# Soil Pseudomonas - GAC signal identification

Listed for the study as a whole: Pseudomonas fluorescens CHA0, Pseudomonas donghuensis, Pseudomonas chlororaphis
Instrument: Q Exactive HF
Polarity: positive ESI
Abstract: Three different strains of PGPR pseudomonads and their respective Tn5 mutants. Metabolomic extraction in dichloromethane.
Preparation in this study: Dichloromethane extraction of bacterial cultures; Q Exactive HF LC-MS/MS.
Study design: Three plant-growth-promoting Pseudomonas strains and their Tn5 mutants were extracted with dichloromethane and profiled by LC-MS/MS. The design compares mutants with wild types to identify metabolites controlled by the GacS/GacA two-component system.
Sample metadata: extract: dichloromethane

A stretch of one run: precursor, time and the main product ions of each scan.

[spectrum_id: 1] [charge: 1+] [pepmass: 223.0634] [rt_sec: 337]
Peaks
57.0703 13,
69.0703 4,
81.0704 5,
83.0860 4,
91.0575 15,
93.0544 4,
107.0856 3,
120.8535 3,
149.0232 100,
207.0323 7,
209.0121 6,
223.0637 26

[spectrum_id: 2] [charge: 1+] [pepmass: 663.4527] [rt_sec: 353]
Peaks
55.0282 4,
57.0705 26,
219.8888 6,
219.9146 11,
327.0784 43,
383.1400 55,
439.2023 67,
495.1808 4,
495.2656 100,
495.3484 5,
498.9313 4,
551.3297 37,
607.3875 9,
663.4572 8

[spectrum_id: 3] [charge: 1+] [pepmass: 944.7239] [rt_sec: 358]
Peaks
117.9900 3,
157.0311 3,
171.7928 4,
225.0374 6,
327.0782 21,
383.1400 49,
439.2031 63,
495.2655 100,
551.3270 52,
607.3913 29,
754.5369 3

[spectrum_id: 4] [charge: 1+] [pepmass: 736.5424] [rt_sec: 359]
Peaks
57.0705 14,
74.0969 100,
383.1395 4,
439.2018 5,
495.2675 11,
551.3276 5,
607.3920 3

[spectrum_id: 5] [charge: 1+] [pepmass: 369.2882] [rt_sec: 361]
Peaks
146.0599 22,
155.0600 3,
156.0681 5,
170.0839 4,
173.0708 100,
369.2925 60

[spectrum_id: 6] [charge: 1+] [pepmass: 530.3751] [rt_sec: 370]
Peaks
57.0705 12,
74.0969 100,
289.0982 4,
345.1606 13,
401.2230 31,
457.2854 7

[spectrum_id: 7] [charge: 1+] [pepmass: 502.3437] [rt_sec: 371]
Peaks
57.0706 12,
74.0970 36,
77.8858 3,
219.1335 16,
289.0977 11,
303.3257 5,
345.1607 34,
401.2233 100,
457.2854 21

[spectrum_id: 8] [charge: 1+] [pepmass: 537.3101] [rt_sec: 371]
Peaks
57.0705 5,
74.0969 29,
142.8345 5,
163.0483 4,
219.2521 22,
282.2795 10,
303.3112 6,
373.7704 4,
519.2986 5,
537.3074 100

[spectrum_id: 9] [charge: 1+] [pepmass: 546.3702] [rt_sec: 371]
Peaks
57.0705 11,
74.0970 100,
305.0927 4,
361.1538 3,
417.2172 10,
473.2782 4

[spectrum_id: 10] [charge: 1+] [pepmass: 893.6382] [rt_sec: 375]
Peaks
186.9525 4,
187.9707 5,
219.8488 20,
251.1425 4,
537.3089 100,
538.3129 23,
539.3160 20,
808.3062 4

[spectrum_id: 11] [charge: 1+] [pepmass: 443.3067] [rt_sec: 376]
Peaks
55.0322 3,
57.0705 17,
61.9525 4,
225.0533 5,
237.1409 18,
275.1160 5,
299.8066 3,
313.8719 4,
331.1811 44,
387.2447 100

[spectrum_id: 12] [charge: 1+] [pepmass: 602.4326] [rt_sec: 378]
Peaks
57.0705 11,
74.0969 100,
211.0507 3,
222.0468 4,
305.0946 6,
361.1550 10,
417.2180 20,
473.2808 11

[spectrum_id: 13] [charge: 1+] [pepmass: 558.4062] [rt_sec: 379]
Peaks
57.0705 12,
74.0969 100,
317.1295 5,
373.1917 11,
429.2542 21,
485.3167 6

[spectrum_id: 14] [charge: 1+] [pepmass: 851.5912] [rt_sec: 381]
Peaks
68.9651 3,
133.8595 4,
218.8715 13,
218.8972 6,
281.1740 4,
303.3393 4,
393.2970 100,
457.9860 4,
481.2822 46

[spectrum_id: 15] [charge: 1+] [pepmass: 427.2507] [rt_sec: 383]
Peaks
197.0117 19,
198.9905 19,
213.0060 35,
214.9855 60,
229.0011 100,
230.9798 10,
232.9968 34,
247.0120 30,
248.9898 14,
265.0729 20,
279.0904 8,
281.0688 19,
297.0641 17,
427.2512 52

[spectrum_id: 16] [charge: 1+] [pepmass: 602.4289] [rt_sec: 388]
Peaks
74.0968 9,
94.0152 5,
193.0185 4,
204.2628 5,
219.0696 26,
303.3285 7,
389.1826 60,
584.4172 55,
602.4282 100

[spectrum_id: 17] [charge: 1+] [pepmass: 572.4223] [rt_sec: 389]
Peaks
57.0706 17,
74.0969 100,
118.9104 5,
177.8903 6,
331.1422 7,
387.2084 18,
443.2681 28,
499.3324 21

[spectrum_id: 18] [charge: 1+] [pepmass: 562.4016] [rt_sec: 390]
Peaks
57.0706 16,
74.0969 100,
219.1804 5,
219.2069 9,
303.3379 3,
377.1855 12,
390.4637 3,
433.2486 35,
489.3136 15

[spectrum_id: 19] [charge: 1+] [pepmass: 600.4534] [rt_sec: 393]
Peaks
57.0705 14,
74.0969 100,
303.1144 5,
359.1761 15,
415.2390 29,
471.3014 52,
527.3646 17

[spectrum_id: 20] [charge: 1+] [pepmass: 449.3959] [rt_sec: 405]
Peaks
69.0706 6,
83.0108 7,
97.1017 6,
148.0149 5,
212.2365 31,
219.1964 24,
303.3256 11,
449.3957 100

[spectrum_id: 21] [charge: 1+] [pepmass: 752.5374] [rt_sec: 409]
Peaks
57.0705 20,
74.0969 57,
108.8539 6,
117.9475 6,
144.0536 7,
225.0416 7,
305.0947 9,
399.1358 16,
455.1968 45,
511.2605 100,
567.3242 55,
623.3820 39

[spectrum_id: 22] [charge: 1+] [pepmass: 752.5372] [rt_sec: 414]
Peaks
57.0705 12,
74.0970 100,
220.1095 16,
220.1363 9,
240.0194 5,
303.3345 9,
413.3017 5,
437.1867 7,
493.2538 6,
549.3062 6,
637.4131 6,
661.4318 9

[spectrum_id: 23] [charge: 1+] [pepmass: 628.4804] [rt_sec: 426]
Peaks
180.0657 20,
219.8087 21,
221.0682 19,
235.0836 78,
237.0639 12,
264.1217 12,
272.1993 20,
277.1302 35,
331.1776 87,
345.1918 16,
401.2567 24,
402.2627 32,
403.2701 15,
628.4807 100

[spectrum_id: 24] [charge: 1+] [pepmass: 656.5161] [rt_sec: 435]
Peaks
57.0705 11,
74.0970 100,
80.0032 4,
121.8571 4,
223.8712 11,
415.2367 14,
471.3000 40,
527.3640 63,
583.4240 31

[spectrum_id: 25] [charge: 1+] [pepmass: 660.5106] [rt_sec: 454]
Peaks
57.0705 12,
74.0969 100,
251.0462 9,
307.1092 14,
363.1714 22,
419.2342 8

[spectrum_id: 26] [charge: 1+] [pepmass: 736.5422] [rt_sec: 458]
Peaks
57.0706 19,
74.0969 100,
174.0295 5,
185.8427 6,
225.0314 7,
349.7778 7,
383.1402 14,
439.2039 37,
495.2647 42,
551.3270 29,
607.3878 14

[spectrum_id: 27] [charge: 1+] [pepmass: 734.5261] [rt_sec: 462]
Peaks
57.0705 15,
74.0969 100,
437.1888 7,
493.2483 10,
549.3129 6,
605.3723 5,
661.4377 7

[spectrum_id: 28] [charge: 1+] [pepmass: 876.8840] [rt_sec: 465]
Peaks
70.0565 5,
71.0861 6,
85.1016 5,
94.9726 5,
219.0936 30,
228.2314 14,
303.3127 8,
424.4503 100

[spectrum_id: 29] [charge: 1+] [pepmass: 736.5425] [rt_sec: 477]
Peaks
57.0705 12,
74.0969 100,
90.9769 4,
108.1307 5,
158.9632 4,
225.0096 5,
383.1378 6,
402.9426 4,
439.2022 9,
479.2752 4,
495.2600 11,
551.3251 11,
607.3799 6,
712.6979 3

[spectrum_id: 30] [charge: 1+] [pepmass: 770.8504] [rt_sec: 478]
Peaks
90.9770 58,
158.9640 56,
195.8132 3,
225.0207 3,
226.9511 100,
294.9376 4,
362.9252 9,
508.0685 3,
732.0721 4,
750.1047 3
